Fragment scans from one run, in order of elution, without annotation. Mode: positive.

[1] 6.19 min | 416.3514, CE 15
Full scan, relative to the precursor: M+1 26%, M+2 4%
# 15-100%
416.3506
# 0-15%
107.0843 135.0801 144.0865 147.0394 156.8143 161.1330 173.1333 180.0727 187.0755 187.1469 202.0652 205.1608 221.1735 226.1287 227.1161 235.0767 237.1837 238.1332 253.1415 253.1954 264.0623 297.1399 329.7135 333.1374 337.2345 358.2044 401.7332

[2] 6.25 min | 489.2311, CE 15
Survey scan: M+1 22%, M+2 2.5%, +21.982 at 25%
# 15-100%
313.1984 314.2014
# 0-15%
271.1517 272.1541 315.2047 489.2286

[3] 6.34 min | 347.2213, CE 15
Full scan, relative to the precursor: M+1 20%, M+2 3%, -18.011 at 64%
# 15-100%
107.0842 110.9766 116.0580 117.0702 119.0504 119.0856 120.0816 122.1057 123.0442 137.0244 139.0800 140.0138 147.0797 149.0974 157.1044 158.0950 166.0898 169.1001 175.0185 191.1042 195.0765 213.1243 216.1053 221.0840 221.0957 265.1837 268.1866 285.1885

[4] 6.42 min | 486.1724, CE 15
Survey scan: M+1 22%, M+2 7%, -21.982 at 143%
# 15-100%
126.0396 131.0848 162.1136 169.0649 173.9708 205.0532 229.0855 247.0980 265.0442 268.9216 285.1271 294.1898 299.1746 309.2079 310.1392 310.2059 311.1481 311.1800 311.2162 313.1784 313.1959 313.2039 314.1348 377.4505 429.1670 441.1847 470.2878 481.2807

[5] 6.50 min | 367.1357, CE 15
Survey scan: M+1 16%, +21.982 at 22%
# 15-100%
115.0518 127.0752 130.0488 131.0846 137.0595 143.0882 152.0721 155.0385 157.1031 157.8798 157.9820 160.0523 165.0695 175.0737 191.0579 201.1301 203.0668 203.0722 204.0753 213.9687 222.0779 239.0428 244.2426 251.1783 288.1562 289.1643 329.0653
# 0-15%
199.0204

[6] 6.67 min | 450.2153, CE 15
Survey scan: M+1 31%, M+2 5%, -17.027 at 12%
# 15-100%
133.1002 145.0175 161.1344 212.1219 225.1087 229.1281 255.2046 275.1263 275.1595 277.1746 277.1814 301.0715 400.1802 439.2275
# 0-15%
110.1065 123.1179 140.0013 169.1049 172.9910 175.1490 187.0766 196.9810 199.0251 205.1959 226.1599 241.8192 277.1396 413.2316

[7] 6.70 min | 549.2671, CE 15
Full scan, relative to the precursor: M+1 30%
# 15-100%
371.2392 372.2439 373.2358 374.2410 375.1879 377.2298 549.2659
# 0-15%
125.9784 157.0345 194.0799 212.1073 220.9333 259.2477 316.1824 340.2356 344.1614 349.1488 357.1796 371.2509 373.1939 374.0236 374.2672 375.2405 376.2465 388.2462 429.2306 431.2935 489.2900

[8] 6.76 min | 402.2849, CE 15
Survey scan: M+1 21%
# 15-100%
105.0710 107.0845 107.0885 116.9994 117.0691 119.0857 131.0831 135.0633 143.0847 163.0216 166.0860 173.1302 185.1313 189.1637 195.0748 198.0920 204.9748 208.1806 213.1680 215.1798 233.1903 234.1588 241.1803 283.1634 297.1013 331.2082 363.1898 385.3116

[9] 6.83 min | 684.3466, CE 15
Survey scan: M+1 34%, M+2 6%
# 15-100%
138.0513 145.0329 159.1148 165.0257 166.0566 170.0012 179.1436 210.1243 211.1203 214.0144 226.1613 231.0743 257.1561 303.0866 317.1466 325.9298 378.9977 389.1529 390.1702 411.2077 414.2964 432.9929 437.2639 471.3524 510.3278 609.2766 643.1988 684.3466

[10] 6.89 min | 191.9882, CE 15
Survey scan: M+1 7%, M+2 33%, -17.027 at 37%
# 15-100%
103.0531 107.0483 111.0012 123.0834 134.1124 135.0456 145.0401 145.1003 153.8056 165.0706 176.0649 177.0690 178.0799 179.0815 181.0978 189.0674 190.0663

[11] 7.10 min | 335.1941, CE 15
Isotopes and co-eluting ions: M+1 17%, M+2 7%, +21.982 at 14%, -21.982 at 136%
# 15-100%
105.0695 107.0877 129.0681 131.0787 131.0873 133.1044 136.9007 145.1050 149.0935 149.1300 168.0920 176.0892 177.0167 181.0524 181.0962 183.0737 187.1118 211.1454 212.1218 214.1223 216.1174 237.1680 273.2223 277.1373 279.1744 297.0721 318.1859 335.1938

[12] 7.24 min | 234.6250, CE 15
# 15-100%
108.0570 111.1433 128.0644 132.9057 135.1163 138.9485 145.0351 156.8916 165.0524 165.0673 177.9227 178.0781 193.1007 217.0875 221.1757

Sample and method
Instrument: Waters SYNAPT G2-S
